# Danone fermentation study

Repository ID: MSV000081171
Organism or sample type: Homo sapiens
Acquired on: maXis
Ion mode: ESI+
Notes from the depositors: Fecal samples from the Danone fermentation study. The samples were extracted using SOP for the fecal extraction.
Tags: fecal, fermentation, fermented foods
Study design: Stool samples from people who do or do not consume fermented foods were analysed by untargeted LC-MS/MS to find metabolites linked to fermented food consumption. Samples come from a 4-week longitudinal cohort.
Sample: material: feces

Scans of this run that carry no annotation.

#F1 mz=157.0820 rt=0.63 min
[97.030,16], [100.028,7], [110.061,5], [112.076,4], [112.112,5], [113.118,6], [116.978,9], [122.969,4], [125.001,23], [133.847,11], [138.133,6], [150.971,5], [157.083,100]

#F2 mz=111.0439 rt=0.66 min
[79.000,6], [87.004,19], [88.113,7], [96.010,18], [97.007,29], [98.008,15], [106.015,19], [107.012,9], [111.042,100]

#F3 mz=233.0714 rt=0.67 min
[92.052,62], [105.034,100], [111.043,44], [112.989,31], [116.057,48], [127.066,60], [128.068,58], [132.102,42], [140.149,40], [146.031,40], [150.092,40], [155.070,33], [158.082,52], [175.061,60], [175.083,46], [175.116,52], [176.128,38], [176.967,48], [178.091,48], [185.121,38], [190.950,42], [190.996,52], [192.028,48], [196.151,42], [200.070,37], [209.071,83], [209.091,73], [214.903,60], [214.973,35], [215.002,73], [215.033,63], [215.093,54], [216.138,42], [218.072,58], [219.048,42], [223.028,65]

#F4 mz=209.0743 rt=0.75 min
[100.123,11], [105.031,8], [112.086,10], [135.102,10], [137.063,5], [141.017,7], [144.042,15], [146.056,15], [148.033,8], [149.061,45], [150.869,7], [153.102,9], [154.954,14], [162.055,100], [163.054,6], [167.069,8], [175.122,8], [182.081,8], [184.968,7], [190.051,56], [191.046,10], [202.961,7], [209.072,27]

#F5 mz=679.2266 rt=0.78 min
[298.999,4], [337.107,46], [338.114,11], [363.119,4], [365.138,100], [365.203,5], [366.138,22], [516.120,7]

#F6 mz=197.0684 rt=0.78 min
[107.056,9], [112.048,11], [119.951,6], [120.965,4], [121.026,7], [139.028,4], [140.021,6], [140.045,49], [156.992,9], [158.057,7], [162.057,5], [179.075,10], [179.116,7], [180.120,6], [181.128,6], [185.054,5], [190.958,6], [193.046,9], [197.066,100]

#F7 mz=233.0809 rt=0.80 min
[86.098,8], [97.067,7], [105.032,15], [124.047,7], [129.105,7], [138.090,6], [158.090,5], [160.984,6], [161.054,4], [165.056,7], [171.028,5], [186.982,8], [195.179,9], [197.112,6], [198.124,4], [200.109,10], [201.026,4], [202.097,8], [209.061,10], [209.098,7], [211.951,9], [214.142,4], [215.000,4], [215.020,5], [215.095,4], [216.124,6], [219.058,7], [219.943,7], [227.862,6], [233.078,100]

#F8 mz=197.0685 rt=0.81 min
[117.005,7], [121.030,6], [135.010,7], [140.045,29], [150.096,7], [150.992,6], [151.124,6], [154.971,5], [164.092,8], [166.095,7], [167.007,7], [169.019,8], [172.901,7], [174.963,6], [179.120,10], [190.963,5], [190.982,6], [197.068,100]

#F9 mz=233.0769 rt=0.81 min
[105.034,14], [109.071,11], [111.013,9], [122.069,15], [123.043,14], [129.107,7], [130.086,7], [137.097,5], [149.991,8], [174.095,7], [178.998,16], [181.074,9], [187.023,6], [188.076,7], [191.195,10], [200.058,13], [205.035,8], [207.048,8], [209.066,8], [215.007,13], [217.103,12], [233.076,100]

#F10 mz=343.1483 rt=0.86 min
[105.034,33], [120.005,9], [123.046,9], [131.000,12], [139.072,9], [140.067,8], [157.080,7], [158.078,10], [163.047,12], [163.076,100], [164.078,15], [168.081,8], [175.047,8], [176.106,7], [181.087,7], [187.049,8], [191.119,12], [195.102,10], [210.014,8], [211.062,8], [212.057,10], [224.094,7], [234.989,8], [235.068,7], [239.112,10], [266.106,7], [269.101,12], [269.958,7], [278.139,6], [284.123,8], [298.093,11], [298.165,8], [310.048,7], [318.107,8], [326.109,12], [341.130,15]

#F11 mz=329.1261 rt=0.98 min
[82.069,7], [91.052,5], [105.034,6], [125.092,6], [126.056,7], [147.068,7], [149.013,6], [149.059,100], [150.065,5], [162.085,12], [162.995,7], [166.047,5], [180.989,10], [181.135,10], [187.024,7], [197.068,8], [201.136,6], [205.043,14], [212.908,5], [217.116,5], [219.022,7], [236.100,5], [253.082,8], [258.107,6], [259.124,8], [263.866,6], [274.927,7], [277.147,6], [284.111,6], [308.080,6], [311.105,5], [313.183,8], [323.098,6], [327.110,8], [327.155,7], [329.130,31]

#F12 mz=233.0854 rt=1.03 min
[105.022,37], [116.967,39], [146.096,39], [163.017,44], [179.005,36], [183.035,32], [197.014,29], [198.043,37], [204.053,63], [209.062,100], [213.075,51], [215.022,97], [225.053,32]
